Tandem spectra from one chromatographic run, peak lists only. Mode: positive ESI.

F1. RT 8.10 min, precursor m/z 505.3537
(501.3806 2)|(502.3841 60)|(503.3435 6)|(503.3864 21)|(505.3544 100)

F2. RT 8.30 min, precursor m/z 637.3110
(147.1178 8)|(337.0263 27)|(393.0897 37)|(394.0923 6)|(525.1843 32)|(526.1879 9)|(581.2477 100)|(582.2516 33)|(583.2542 6)|(637.3105 39)

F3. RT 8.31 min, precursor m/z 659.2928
(391.1705 1)|(394.0916 1)|(582.2499 1)|(583.2523 2)|(639.3188 3)|(640.3147 1)|(656.4584 1)|(657.4632 12)|(659.2929 100)

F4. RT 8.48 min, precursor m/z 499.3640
(95.0856 1)|(125.0975 1)|(181.1275 1)|(227.1093 1)|(321.3217 1)|(455.3571 2)|(496.3615 3)|(496.5773 4)|(497.3747 14)|(499.3655 100)

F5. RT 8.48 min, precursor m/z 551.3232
(107.0852 5)|(223.0620 7)|(285.0128 5)|(299.0622 9)|(449.2452 6)|(477.2523 6)|(519.3126 6)|(548.9106 6)|(549.3884 15)|(551.3231 100)

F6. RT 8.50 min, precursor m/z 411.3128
(95.0865 8)|(107.0854 6)|(109.1019 6)|(123.1178 7)|(159.1180 6)|(161.1335 6)|(173.0972 12)|(173.1370 7)|(283.2656 6)|(411.3106 100)

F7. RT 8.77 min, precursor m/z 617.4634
(331.9565 9)|(393.9715 15)|(413.9770 11)|(415.9743 12)|(455.9911 19)|(475.9972 18)|(477.9934 36)|(540.0101 89)|(558.0210 33)|(617.4636 100)

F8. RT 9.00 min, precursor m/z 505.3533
(121.1054 2)|(199.1349 5)|(249.1133 2)|(411.3650 3)|(473.4069 4)|(491.4202 3)|(502.3661 3)|(503.3537 7)|(503.4116 6)|(505.3558 100)

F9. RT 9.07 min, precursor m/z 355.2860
(338.3459 13)|(339.3558 8)|(355.2846 100)

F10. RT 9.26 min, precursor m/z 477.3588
(109.1017 1)|(193.0843 1)|(475.3071 1)|(475.3404 1)|(477.3583 100)

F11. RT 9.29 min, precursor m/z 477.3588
(249.0699 5)|(250.0716 3)|(262.2550 4)|(305.1304 5)|(306.1344 9)|(361.1957 7)|(362.1989 20)|(363.2017 4)|(418.2627 7)|(477.3591 100)

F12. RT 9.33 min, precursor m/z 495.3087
(143.1073 2)|(195.1022 1)|(242.2829 1)|(270.3127 1)|(353.2702 2)|(363.2008 2)|(492.3795 1)|(492.5529 1)|(493.3788 2)|(495.3076 100)

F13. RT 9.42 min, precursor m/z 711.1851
(108.0874 74)|(115.0766 55)|(117.0920 100)|(157.1228 42)|(175.1339 69)|(233.1765 55)|(447.2956 46)|(671.5208 43)|(709.4171 81)|(709.5280 100)

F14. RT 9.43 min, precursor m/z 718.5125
(117.0918 57)|(175.1345 64)|(409.2684 55)|(438.2899 100)|(447.2954 67)|(467.3119 72)|(496.3299 50)|(505.3365 48)|(563.3803 57)|(715.5320 85)

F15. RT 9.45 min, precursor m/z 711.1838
(108.0872 41)|(117.0918 41)|(137.1078 26)|(166.1299 21)|(175.1344 33)|(262.2551 100)|(413.2916 27)|(516.4830 22)|(534.4937 24)|(709.5272 40)

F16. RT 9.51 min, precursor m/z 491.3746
(125.0613 7)|(149.0952 3)|(161.0941 5)|(163.1129 5)|(189.0911 7)|(191.1082 4)|(209.1189 12)|(488.3676 8)|(489.3695 5)|(491.3738 100)

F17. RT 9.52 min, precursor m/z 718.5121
(117.0915 67)|(262.2565 100)|(380.2496 55)|(389.2538 52)|(409.2708 52)|(438.2912 77)|(447.2962 66)|(467.3135 51)|(496.3359 51)|(505.3379 52)

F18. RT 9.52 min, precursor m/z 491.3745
(161.0984 6)|(189.0925 10)|(209.1178 9)|(242.2914 5)|(319.1472 5)|(320.1539 5)|(376.2184 8)|(488.3669 10)|(489.3623 10)|(491.3757 100)

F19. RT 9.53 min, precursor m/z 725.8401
(117.0926 10)|(361.2789 8)|(438.2889 11)|(447.2949 9)|(467.3138 8)|(496.3323 8)|(505.3375 8)|(525.3546 8)|(679.4671 9)|(725.8390 100)

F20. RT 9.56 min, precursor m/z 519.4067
(233.1160 3)|(263.1614 4)|(317.2093 4)|(319.2273 32)|(320.2292 10)|(321.2460 4)|(433.3374 4)|(516.3724 7)|(517.3884 24)|(519.4059 100)

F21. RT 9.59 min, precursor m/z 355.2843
(88.0754 5)|(130.1232 7)|(284.3000 21)|(285.2993 4)|(353.2759 5)|(355.2859 100)

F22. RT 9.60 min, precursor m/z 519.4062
(211.1704 2)|(233.1160 7)|(234.1199 2)|(261.1479 5)|(263.1591 4)|(319.2264 40)|(320.2310 8)|(516.3815 2)|(517.3868 13)|(519.4055 100)

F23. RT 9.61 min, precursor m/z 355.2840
(130.1234 6)|(284.2965 12)|(285.2995 6)|(353.2027 4)|(355.2850 100)

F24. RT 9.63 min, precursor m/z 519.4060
(109.1008 3)|(233.1173 9)|(235.1306 3)|(261.1456 11)|(263.1639 10)|(319.2265 40)|(320.2293 10)|(516.3787 3)|(517.3876 16)|(519.4065 100)

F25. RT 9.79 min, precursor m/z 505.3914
(111.0829 1)|(119.0842 1)|(171.1378 2)|(172.1388 1)|(324.3220 1)|(502.3845 1)|(503.3124 1)|(503.3636 2)|(503.4180 1)|(505.3909 100)

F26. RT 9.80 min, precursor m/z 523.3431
(135.1174 1)|(171.1395 8)|(184.0749 3)|(235.1303 5)|(236.1357 5)|(237.1386 1)|(520.4077 9)|(520.5853 1)|(521.4202 11)|(523.3437 100)

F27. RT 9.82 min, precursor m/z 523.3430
(123.1217 2)|(171.1368 5)|(184.0743 2)|(235.1321 6)|(236.1350 5)|(401.3094 3)|(520.4058 5)|(520.5823 3)|(521.4170 9)|(523.3433 100)

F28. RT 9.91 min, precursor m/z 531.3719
(151.0383 4)|(185.1562 7)|(231.0988 4)|(261.1476 4)|(275.1684 4)|(375.2846 15)|(376.2954 6)|(417.2990 5)|(529.3749 10)|(531.3790 100)

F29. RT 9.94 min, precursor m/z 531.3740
(135.1195 30)|(151.0350 25)|(185.1546 51)|(223.1306 100)|(261.1482 86)|(381.7986 34)|(417.3016 39)|(433.3309 42)|(529.3357 27)|(529.3796 93)

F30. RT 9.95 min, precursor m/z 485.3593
(200.2016 13)|(201.0904 89)|(202.0936 12)|(257.2128 16)|(266.2851 20)|(284.2968 26)|(349.1559 11)|(466.4657 25)|(467.4668 10)|(485.3635 100)

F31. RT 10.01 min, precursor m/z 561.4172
(81.0744 1)|(185.1569 1)|(275.1277 11)|(276.1306 1)|(277.1472 2)|(279.1584 1)|(303.1914 2)|(558.4290 2)|(559.4006 11)|(561.4166 100)

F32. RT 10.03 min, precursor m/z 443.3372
(165.0917 7)|(179.0695 5)|(255.2120 10)|(259.0356 7)|(315.0997 6)|(333.1139 4)|(367.3341 7)|(389.1746 6)|(441.3261 8)|(443.3376 100)

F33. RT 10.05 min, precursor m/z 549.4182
(261.1467 3)|(262.2559 4)|(319.2260 13)|(320.2328 4)|(337.1107 3)|(419.2356 3)|(515.4505 6)|(546.4277 4)|(547.4368 46)|(549.4167 100)

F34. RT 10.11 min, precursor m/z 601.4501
(315.1606 4)|(317.1747 100)|(318.1783 19)|(319.1858 2)|(319.2270 2)|(598.4807 5)|(599.4315 4)|(601.4480 39)

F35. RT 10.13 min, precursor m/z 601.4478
(315.1601 3)|(317.1749 100)|(318.1777 19)|(319.1832 2)|(319.2265 2)|(411.3660 9)|(412.3683 3)|(598.4795 4)|(599.4355 3)|(601.4485 34)

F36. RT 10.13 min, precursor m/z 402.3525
(136.0527 34)|(137.0604 100)|(138.0682 36)|(150.0676 15)|(163.0759 13)|(177.0928 71)|(178.0972 10)|(399.3118 11)|(400.3132 12)|(402.3517 49)

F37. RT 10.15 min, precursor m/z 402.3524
(136.0527 28)|(137.0605 100)|(138.0680 34)|(150.0679 17)|(163.0770 14)|(177.0921 67)|(178.0958 9)|(399.3118 11)|(400.3156 11)|(402.3525 47)

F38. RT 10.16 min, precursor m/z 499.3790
(133.1038 8)|(135.1211 9)|(215.1072 49)|(217.1222 19)|(245.1549 7)|(496.3611 6)|(496.4069 25)|(496.5775 22)|(497.4153 9)|(499.3752 100)

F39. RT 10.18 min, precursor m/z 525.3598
(95.0842 2)|(123.1149 2)|(133.1019 2)|(243.0992 2)|(243.1388 6)|(327.2044 2)|(522.6019 9)|(523.4323 5)|(523.6023 6)|(525.3589 100)

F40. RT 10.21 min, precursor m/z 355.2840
(354.2590 4)|(354.3721 12)|(355.2860 100)|(355.3772 4)

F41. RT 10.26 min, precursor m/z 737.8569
(117.0920 95)|(175.1344 72)|(389.2526 82)|(409.2703 69)|(438.2918 81)|(447.2958 100)|(467.3124 60)|(496.3372 60)|(505.3391 71)|(563.3818 62)

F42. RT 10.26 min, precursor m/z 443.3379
(95.0865 4)|(109.1022 5)|(123.1178 5)|(139.0789 4)|(179.0695 4)|(389.1730 7)|(440.4001 3)|(441.3246 8)|(441.3745 3)|(443.3388 100)

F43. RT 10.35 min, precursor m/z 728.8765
(108.0865 77)|(115.0760 43)|(117.0921 100)|(137.1072 53)|(157.1241 68)|(166.1282 42)|(175.1340 74)|(233.1766 49)|(447.2938 33)|(563.3818 28)

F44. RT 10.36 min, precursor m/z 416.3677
(122.0736 3)|(123.0811 3)|(150.0686 21)|(151.0764 100)|(152.0817 15)|(164.0850 3)|(177.0921 5)|(191.1079 19)|(205.1239 2)|(416.3685 26)

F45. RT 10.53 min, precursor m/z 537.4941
(109.1023 4)|(245.2283 4)|(250.2575 8)|(257.2155 7)|(262.2556 100)|(263.2575 24)|(280.2643 26)|(381.7992 4)|(518.4949 4)|(537.4937 5)

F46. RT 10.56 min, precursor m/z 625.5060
(393.9730 2)|(455.9898 2)|(475.9973 3)|(477.9936 4)|(540.0092 11)|(541.0110 2)|(558.0206 4)|(622.0333 100)|(623.0364 26)|(625.5065 7)

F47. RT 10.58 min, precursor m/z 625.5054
(393.9729 3)|(455.9909 2)|(475.9960 3)|(477.9919 5)|(540.0092 12)|(541.0134 2)|(558.0207 4)|(622.0335 100)|(623.0363 25)|(625.5054 7)

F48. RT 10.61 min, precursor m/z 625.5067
(393.9722 2)|(455.9907 2)|(475.9966 3)|(477.9935 4)|(540.0096 12)|(541.0121 3)|(558.0198 4)|(622.0333 100)|(623.0363 26)|(625.5054 7)

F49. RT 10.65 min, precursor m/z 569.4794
(107.0884 1)|(133.0874 1)|(177.1144 1)|(227.2053 1)|(261.1463 3)|(323.2630 1)|(411.3654 1)|(567.4641 39)|(569.4806 100)

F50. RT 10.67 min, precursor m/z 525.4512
(245.1499 4)|(522.5997 6)|(523.4361 13)|(525.4529 100)

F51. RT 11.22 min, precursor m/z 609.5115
(305.2525 2)|(607.4297 3)|(607.4789 2)|(607.5165 2)|(609.5089 100)

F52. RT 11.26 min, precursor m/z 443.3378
(179.0666 3)|(259.0372 6)|(287.1109 4)|(315.0971 8)|(333.1140 3)|(389.1694 8)|(440.4783 4)|(441.3208 6)|(443.3364 100)

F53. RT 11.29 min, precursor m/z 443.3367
(109.1033 2)|(179.0692 4)|(315.1010 5)|(333.1080 3)|(352.6778 3)|(389.1707 5)|(441.3188 7)|(443.3380 100)

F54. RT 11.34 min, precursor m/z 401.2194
(147.1177 16)|(248.0710 23)|(264.1045 26)|(271.1100 15)|(324.6505 25)|(344.6687 12)|(352.6817 83)|(353.1844 34)|(353.6792 28)|(399.3116 100)

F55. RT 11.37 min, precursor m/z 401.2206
(115.9652 7)|(147.1169 20)|(191.1453 8)|(248.0716 11)|(264.1051 15)|(271.1134 10)|(352.6817 56)|(353.1797 8)|(353.6763 10)|(399.3097 100)

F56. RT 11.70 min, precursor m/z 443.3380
(179.0665 5)|(441.3248 7)|(443.3364 100)

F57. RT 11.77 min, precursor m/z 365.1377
(243.0988 8)|(365.1380 100)

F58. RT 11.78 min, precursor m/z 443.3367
(179.0664 5)|(259.0337 3)|(315.0969 8)|(389.1774 5)|(441.2669 3)|(441.3256 7)|(443.3364 100)

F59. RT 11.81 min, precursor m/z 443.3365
(177.0250 3)|(179.0688 4)|(259.0309 2)|(315.0937 5)|(333.1079 3)|(389.1711 8)|(441.3206 5)|(443.3359 100)

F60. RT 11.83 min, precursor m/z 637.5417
(285.2665 1)|(635.5258 3)|(637.5394 100)

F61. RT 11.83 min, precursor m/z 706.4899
(117.0911 6)|(175.1323 6)|(365.1370 51)|(366.1397 9)|(380.2477 13)|(389.2543 6)|(438.2886 6)|(447.2948 7)|(467.3112 5)|(706.4907 100)

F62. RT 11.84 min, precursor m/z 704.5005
(309.2758 20)|(365.1373 100)|(366.1368 19)|(380.2496 12)|(389.2505 13)|(438.2905 18)|(467.3111 11)|(505.3290 12)|(525.3480 13)|(563.3921 11)

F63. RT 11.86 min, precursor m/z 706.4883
(365.1356 35)|(366.1403 9)|(389.2507 8)|(409.2703 6)|(438.2914 8)|(438.7932 7)|(525.3521 5)|(563.3763 6)|(679.4659 9)|(706.4882 100)

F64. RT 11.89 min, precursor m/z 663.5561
(309.2820 3)|(310.2831 3)|(661.5504 3)|(663.5555 100)

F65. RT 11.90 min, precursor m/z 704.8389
(117.0907 32)|(309.2803 43)|(365.1365 100)|(366.1417 23)|(409.2667 30)|(438.2911 43)|(467.3078 30)|(505.3352 38)|(621.4221 27)|(679.4711 22)

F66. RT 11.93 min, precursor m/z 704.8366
(309.2781 35)|(365.1364 100)|(409.2658 26)|(438.2931 26)|(496.3320 23)|(505.3362 20)|(525.3534 26)|(563.3813 30)|(621.4241 20)|(679.4635 25)

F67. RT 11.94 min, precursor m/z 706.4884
(365.1370 25)|(366.1401 6)|(380.2475 5)|(389.2509 5)|(438.2893 7)|(467.3161 7)|(505.3320 5)|(563.3782 5)|(679.4585 5)|(706.4877 100)

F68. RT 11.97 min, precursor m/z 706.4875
(365.1360 23)|(366.1427 6)|(389.2501 3)|(409.2667 6)|(438.2824 5)|(447.2903 5)|(505.3345 4)|(525.3540 4)|(679.4677 5)|(706.4879 100)

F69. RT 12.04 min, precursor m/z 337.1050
(335.1836 15)|(337.1054 100)

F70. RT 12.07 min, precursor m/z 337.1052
(335.1801 8)|(337.1053 100)

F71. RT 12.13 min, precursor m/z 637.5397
(262.2589 1)|(283.2661 1)|(325.2014 1)|(337.1055 1)|(525.8463 1)|(637.5391 100)

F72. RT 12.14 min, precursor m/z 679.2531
(184.0731 16)|(185.0776 2)|(283.2637 3)|(337.1036 47)|(338.1120 7)|(365.0595 3)|(365.1361 100)|(366.1383 22)|(367.1446 4)|(677.5729 3)

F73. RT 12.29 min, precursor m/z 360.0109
(84.9607 8)|(105.0329 68)|(106.0353 6)|(163.0754 100)|(164.0790 8)|(224.9406 5)|(232.9297 6)|(250.9361 11)

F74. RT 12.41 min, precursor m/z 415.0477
(105.0334 28)|(149.0594 100)|(150.0627 8)|(150.9839 11)|(195.0105 12)|(212.9857 10)|(220.9933 4)|(230.9946 5)|(238.9999 13)|(283.0255 23)

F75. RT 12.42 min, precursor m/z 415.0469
(105.0337 37)|(149.0596 100)|(150.9832 7)|(168.9961 5)|(195.0104 9)|(212.9847 13)|(230.9958 5)|(238.9998 20)|(265.0138 5)|(283.0257 23)

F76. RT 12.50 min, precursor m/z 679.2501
(337.1046 62)|(338.1084 12)|(365.1365 100)|(366.1394 27)|(367.1404 2)|(485.0733 2)

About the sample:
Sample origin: Homo sapiens
MS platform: maXis
Preparation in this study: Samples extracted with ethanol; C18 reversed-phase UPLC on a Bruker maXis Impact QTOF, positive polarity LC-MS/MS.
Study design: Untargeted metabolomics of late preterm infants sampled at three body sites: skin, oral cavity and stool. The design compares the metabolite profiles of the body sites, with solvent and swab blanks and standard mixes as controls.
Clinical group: healthy late preterm infant
Material: oral cavity swab
Method: C18 RP-UPLC maXis Impact positive mode
